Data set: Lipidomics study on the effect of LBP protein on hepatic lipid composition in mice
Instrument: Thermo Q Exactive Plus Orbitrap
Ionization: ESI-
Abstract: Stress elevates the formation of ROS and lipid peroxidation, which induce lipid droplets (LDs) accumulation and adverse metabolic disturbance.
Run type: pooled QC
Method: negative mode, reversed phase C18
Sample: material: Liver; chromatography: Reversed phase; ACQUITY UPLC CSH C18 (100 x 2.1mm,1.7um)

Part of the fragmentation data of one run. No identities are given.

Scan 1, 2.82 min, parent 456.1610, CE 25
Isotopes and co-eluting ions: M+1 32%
89.9741 : 9
99.9248 : 100
110.9294 : 9
115.9193 : 42
116.9278 : 16
211.9735 : 9
301.2117 : 11
376.1528 : 12
391.1820 : 7
426.1507 : 10
456.1630 : 10

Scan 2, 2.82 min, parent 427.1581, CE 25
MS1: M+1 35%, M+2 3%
99.9247 : 100
100.9326 : 25
115.9197 : 94
116.9276 : 43
142.9436 : 4
164.0709 : 14
165.0741 : 6
220.9912 : 4
239.0013 : 9
255.2329 : 9
409.1473 : 12
423.1280 : 13
427.1584 : 83

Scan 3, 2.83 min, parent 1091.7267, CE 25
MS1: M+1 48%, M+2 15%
283.2642 : 36
508.3408 : 100
568.3629 : 7

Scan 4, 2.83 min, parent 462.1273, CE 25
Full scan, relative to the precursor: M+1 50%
78.9576 : 15
99.9247 : 100
115.9197 : 53
116.9278 : 31
118.8986 : 27
133.8875 : 12
134.8936 : 46
140.0111 : 24
143.9635 : 17
196.0372 : 57
217.1956 : 14
265.2531 : 42
301.2266 : 25
426.1508 : 17
427.1584 : 44
443.3950 : 14
462.1284 : 22

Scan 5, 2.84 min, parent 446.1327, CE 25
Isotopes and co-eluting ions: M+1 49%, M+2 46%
99.9246 : 7
115.9199 : 7
116.9276 : 7
118.8988 : 100
134.8936 : 7
150.8889 : 7
410.1548 : 6
446.1324 : 24

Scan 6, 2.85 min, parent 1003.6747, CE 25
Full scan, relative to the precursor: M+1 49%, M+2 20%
196.0373 : 6
283.2640 : 72
480.3092 : 100

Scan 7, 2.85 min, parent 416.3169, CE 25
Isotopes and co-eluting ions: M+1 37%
130.0864 : 74
416.3171 : 100

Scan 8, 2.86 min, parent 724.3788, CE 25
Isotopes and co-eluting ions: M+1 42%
196.0378 : 6
283.2642 : 77
301.2174 : 6
480.3094 : 100

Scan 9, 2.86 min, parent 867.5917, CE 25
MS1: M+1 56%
196.0371 : 8
277.1222 : 5
283.2641 : 80
301.2143 : 7
480.3093 : 100

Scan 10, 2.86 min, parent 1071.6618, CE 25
283.2643 : 38
480.3093 : 100
548.2970 : 15

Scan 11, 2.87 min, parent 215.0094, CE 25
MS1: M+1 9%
214.9608 : 1
215.0094 : 100
215.0484 : 1
215.0579 : 1
215.1271 : 1

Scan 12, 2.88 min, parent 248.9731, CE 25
248.9730 : 100
249.0359 : 1
249.1499 : 1
249.1856 : 1

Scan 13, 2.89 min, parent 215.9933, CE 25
144.0083 : 2
215.9928 : 100

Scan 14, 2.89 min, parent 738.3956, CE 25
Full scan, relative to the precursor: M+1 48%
99.9248 : 100
100.9321 : 5
115.9197 : 39
116.9276 : 24
141.9352 : 5
215.0096 : 5
221.9980 : 6
327.2314 : 4
374.1343 : 13
375.1402 : 13
392.1462 : 12
406.1232 : 13
407.1318 : 6
410.1555 : 79
411.1631 : 15
424.1346 : 22
425.1441 : 11
738.3950 : 69

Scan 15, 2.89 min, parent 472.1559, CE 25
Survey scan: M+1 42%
99.9247 : 85
100.9325 : 11
115.9197 : 100
116.9273 : 12
144.9226 : 33
301.2068 : 7
423.1277 : 5
427.1578 : 29

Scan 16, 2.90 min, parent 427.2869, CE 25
99.9248 : 96
100.9325 : 22
115.9197 : 100
116.9275 : 41
142.9431 : 4
220.9903 : 4
239.0015 : 8
255.2329 : 16
409.1475 : 11
423.1269 : 12
427.2933 : 20

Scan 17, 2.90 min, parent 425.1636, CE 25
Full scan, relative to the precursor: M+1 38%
97.9302 : 100
113.9252 : 98
114.9331 : 39
218.9965 : 4
237.0065 : 6
301.2202 : 8
407.1534 : 11
421.1310 : 14
425.1642 : 78

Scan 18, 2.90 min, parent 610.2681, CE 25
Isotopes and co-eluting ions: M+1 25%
196.0376 : 10
255.2331 : 11
256.2360 : 10
279.9907 : 9
298.0007 : 35
301.2261 : 7
403.1937 : 6
428.2689 : 6
447.1839 : 7
518.2554 : 8
564.2626 : 100

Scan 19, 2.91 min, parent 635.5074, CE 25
255.2328 : 61
256.2353 : 3
635.5075 : 100

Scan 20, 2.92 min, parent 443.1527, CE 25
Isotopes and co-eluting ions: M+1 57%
99.9248 : 60
113.0233 : 16
114.0053 : 5
115.9196 : 100
116.9276 : 72
130.0864 : 9
187.0414 : 19
227.1953 : 13
255.2336 : 7
301.2076 : 5
375.1419 : 18
407.1300 : 10
411.1633 : 30
425.1455 : 22

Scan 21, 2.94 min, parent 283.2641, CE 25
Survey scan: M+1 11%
283.1938 : 3
283.2644 : 100
283.3388 : 1

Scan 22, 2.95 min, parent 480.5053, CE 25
196.0374 : 10
283.2641 : 100

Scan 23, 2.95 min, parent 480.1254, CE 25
196.0374 : 9
283.2640 : 100

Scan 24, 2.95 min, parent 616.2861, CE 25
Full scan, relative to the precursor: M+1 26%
196.0368 : 5
283.2641 : 45
480.3094 : 100
548.2949 : 15
580.1953 : 4

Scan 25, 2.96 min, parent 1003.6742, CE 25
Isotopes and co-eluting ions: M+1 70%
196.0376 : 6
283.2641 : 71
480.3094 : 100

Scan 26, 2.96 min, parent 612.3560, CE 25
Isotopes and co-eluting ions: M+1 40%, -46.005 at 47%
152.9953 : 9
196.0371 : 8
227.2751 : 7
268.0594 : 11
283.2654 : 76
301.2240 : 5
327.2329 : 19
480.3089 : 100
522.3222 : 9
552.3171 : 19
566.2681 : 6
612.3533 : 79

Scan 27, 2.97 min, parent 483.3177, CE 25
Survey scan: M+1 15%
196.0372 : 6
197.0406 : 5
198.0421 : 7
283.2641 : 21
284.2675 : 78
285.2706 : 47
286.2734 : 63
483.3178 : 100

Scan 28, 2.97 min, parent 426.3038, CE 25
97.9303 : 6
99.9245 : 4
113.9249 : 5
114.9331 : 2
115.9200 : 3
147.0441 : 4
164.0710 : 25
227.1651 : 3
255.2327 : 30
278.2495 : 2
290.2491 : 1
301.2349 : 2
382.3127 : 1
426.2975 : 100

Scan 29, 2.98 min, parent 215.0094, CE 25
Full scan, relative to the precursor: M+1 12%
214.9604 : 1
215.0094 : 100
215.0480 : 1
215.0578 : 1
215.1275 : 1

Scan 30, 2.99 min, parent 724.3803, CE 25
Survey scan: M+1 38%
99.9248 : 23
157.9669 : 10
196.0373 : 8
255.2331 : 38
283.2643 : 79
301.2359 : 5
358.1800 : 6
396.1951 : 7
412.1915 : 9
414.2077 : 7
438.2098 : 5
480.3101 : 100
651.4298 : 25

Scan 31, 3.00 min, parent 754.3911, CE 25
99.9246 : 47
100.9327 : 6
115.9196 : 53
116.9273 : 22
409.1478 : 13
423.1240 : 11
427.1584 : 100

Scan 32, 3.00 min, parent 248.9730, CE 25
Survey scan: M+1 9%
112.9845 : 1
227.0491 : 1
248.9729 : 100

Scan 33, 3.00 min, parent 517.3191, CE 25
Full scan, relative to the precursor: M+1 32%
85.0281 : 3
113.0234 : 18
117.0355 : 7
125.0236 : 3
143.0338 : 3
157.0303 : 6
169.0308 : 3
187.0415 : 7
201.0568 : 4
255.2327 : 34
256.2352 : 2
261.0774 : 3
301.2336 : 2
355.2619 : 2
397.2770 : 20
427.2883 : 20
457.2979 : 24
517.3191 : 100

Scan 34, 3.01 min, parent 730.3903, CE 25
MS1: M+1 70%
99.9247 : 57
100.9323 : 5
115.9197 : 52
116.9276 : 30
253.0176 : 6
301.2364 : 8
385.1449 : 6
399.1262 : 4
403.1583 : 100
409.1485 : 6
417.1358 : 7
423.1268 : 7
427.1583 : 69

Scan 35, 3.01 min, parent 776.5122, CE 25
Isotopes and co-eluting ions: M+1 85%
132.9216 : 2
281.2494 : 3
301.2195 : 4
776.5135 : 100

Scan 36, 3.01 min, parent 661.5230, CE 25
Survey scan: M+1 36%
281.2484 : 71
282.2519 : 3
661.5235 : 100

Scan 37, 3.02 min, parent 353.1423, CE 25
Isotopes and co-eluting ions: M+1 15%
88.0393 : 11
89.0426 : 2
99.9247 : 9
100.9324 : 1
115.9197 : 7
116.9276 : 26
309.1528 : 3
341.1422 : 4
353.1426 : 100

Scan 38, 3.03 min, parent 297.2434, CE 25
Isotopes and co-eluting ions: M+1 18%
251.2377 : 10
297.2433 : 100

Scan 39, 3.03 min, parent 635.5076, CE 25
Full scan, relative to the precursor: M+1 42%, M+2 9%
158.8722 : 1
255.2328 : 27
256.2367 : 1
281.2491 : 3
379.2645 : 2
635.5078 : 100

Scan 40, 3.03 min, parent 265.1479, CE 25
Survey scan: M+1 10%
96.9590 : 6
265.1476 : 100

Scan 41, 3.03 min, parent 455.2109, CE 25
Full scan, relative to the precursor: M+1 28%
99.9247 : 28
100.9246 : 6
100.9322 : 7
115.9197 : 77
116.9275 : 62
117.9354 : 17
118.9352 : 9
154.9429 : 5
171.9458 : 5
172.9541 : 100
381.1740 : 4
387.2754 : 5

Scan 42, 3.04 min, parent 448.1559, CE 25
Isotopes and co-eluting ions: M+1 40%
99.9247 : 96
100.9328 : 9
115.9196 : 100
116.9273 : 14
144.9224 : 33
253.0182 : 7
385.1484 : 5
403.1585 : 58
404.1797 : 6
412.2905 : 13

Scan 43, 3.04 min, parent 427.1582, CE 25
99.9247 : 54
100.9326 : 5
113.9254 : 11
115.9197 : 61
116.9276 : 24
164.0703 : 4
255.2328 : 100
256.2370 : 5
409.1471 : 6
423.1273 : 5
427.1576 : 40

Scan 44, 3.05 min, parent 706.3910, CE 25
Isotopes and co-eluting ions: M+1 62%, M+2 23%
99.9247 : 22
115.9197 : 16
116.9277 : 10
253.0173 : 5
385.1484 : 6
399.1260 : 5
403.1583 : 100
417.1377 : 8

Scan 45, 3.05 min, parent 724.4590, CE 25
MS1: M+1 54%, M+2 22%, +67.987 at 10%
99.9247 : 14
115.9200 : 2
116.9275 : 3
157.9669 : 6
181.1095 : 1
211.9770 : 2
255.2328 : 26
283.2639 : 5
355.1572 : 3
358.1816 : 5
384.1985 : 1
396.1974 : 4
412.1927 : 5
414.2086 : 5
438.2081 : 3
441.1935 : 1
468.2192 : 3
480.3094 : 6
651.4313 : 18
724.4590 : 100

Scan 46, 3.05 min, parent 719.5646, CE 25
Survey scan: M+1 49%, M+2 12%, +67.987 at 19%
281.2485 : 100
282.2516 : 5
719.5669 : 8

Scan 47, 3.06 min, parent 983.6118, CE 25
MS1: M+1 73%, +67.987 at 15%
196.0379 : 6
283.2643 : 81
480.3096 : 100
983.6066 : 14

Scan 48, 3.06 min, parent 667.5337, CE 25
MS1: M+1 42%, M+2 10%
255.2329 : 100
667.5340 : 38

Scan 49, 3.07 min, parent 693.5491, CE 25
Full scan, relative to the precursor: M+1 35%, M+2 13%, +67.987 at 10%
255.2327 : 13
281.2484 : 100
282.2519 : 4
693.5494 : 13

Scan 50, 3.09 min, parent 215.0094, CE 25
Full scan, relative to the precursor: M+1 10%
214.9609 : 1
215.0093 : 100
215.0484 : 1
215.0585 : 1
215.1276 : 1

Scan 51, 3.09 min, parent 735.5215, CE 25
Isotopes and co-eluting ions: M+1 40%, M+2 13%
255.2327 : 100
256.2357 : 4
667.5336 : 79

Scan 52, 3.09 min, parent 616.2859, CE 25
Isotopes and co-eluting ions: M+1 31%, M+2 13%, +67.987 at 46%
196.0378 : 5
283.2642 : 48
480.3096 : 100
548.2910 : 21

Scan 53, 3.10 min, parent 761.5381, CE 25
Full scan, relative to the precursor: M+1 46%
255.2325 : 18
281.2484 : 100
282.2515 : 5
693.5486 : 38
761.5392 : 4

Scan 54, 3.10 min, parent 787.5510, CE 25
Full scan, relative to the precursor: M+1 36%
255.2334 : 5
281.2484 : 100
282.2515 : 5
719.5651 : 29

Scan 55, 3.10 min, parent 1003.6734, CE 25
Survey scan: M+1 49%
196.0377 : 6
283.2640 : 65
301.2186 : 5
303.2337 : 5
412.1945 : 5
413.1964 : 6
480.3097 : 100

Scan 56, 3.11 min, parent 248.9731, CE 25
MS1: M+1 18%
112.9846 : 5
248.9729 : 100

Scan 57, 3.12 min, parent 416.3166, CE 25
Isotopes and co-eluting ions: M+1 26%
102.0554 : 3
130.0864 : 63
246.1358 : 3
301.2069 : 6
416.3195 : 100

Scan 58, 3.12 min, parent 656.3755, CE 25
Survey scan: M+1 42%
99.9248 : 15
115.9194 : 13
116.9275 : 20
221.1177 : 10
255.2324 : 7
301.2213 : 12
353.1424 : 100
385.1477 : 4
403.1580 : 47
452.2773 : 6

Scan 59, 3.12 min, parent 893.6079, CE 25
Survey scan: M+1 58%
110.9354 : 6
173.2050 : 5
196.0387 : 8
227.0540 : 11
283.2640 : 89
301.2282 : 14
480.3094 : 100
481.3113 : 5
493.8365 : 5
554.3956 : 5
554.7130 : 6
564.1221 : 5

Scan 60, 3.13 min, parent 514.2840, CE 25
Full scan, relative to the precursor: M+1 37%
99.9248 : 2
115.9196 : 1
124.0064 : 3
125.8361 : 1
228.0638 : 2
272.9731 : 1
277.1224 : 2
301.2077 : 1
514.2835 : 100

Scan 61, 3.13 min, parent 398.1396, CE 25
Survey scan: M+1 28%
88.0390 : 7
99.9248 : 100
100.9336 : 6
115.9199 : 45
116.9267 : 10
141.9353 : 12
144.9227 : 19
353.1436 : 50
377.3860 : 7

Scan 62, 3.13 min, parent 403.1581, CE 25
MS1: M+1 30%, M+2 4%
99.9247 : 71
100.9325 : 10
115.9197 : 39
116.9276 : 37
235.0064 : 5
253.0173 : 10
266.0259 : 6
292.0405 : 5
385.1482 : 12
399.1269 : 10
403.1581 : 100

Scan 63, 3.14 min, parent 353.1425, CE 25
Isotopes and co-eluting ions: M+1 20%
88.0391 : 3
99.9247 : 11
115.9197 : 7
116.9275 : 29
309.1523 : 3
323.1317 : 1
341.1429 : 4
353.1426 : 100
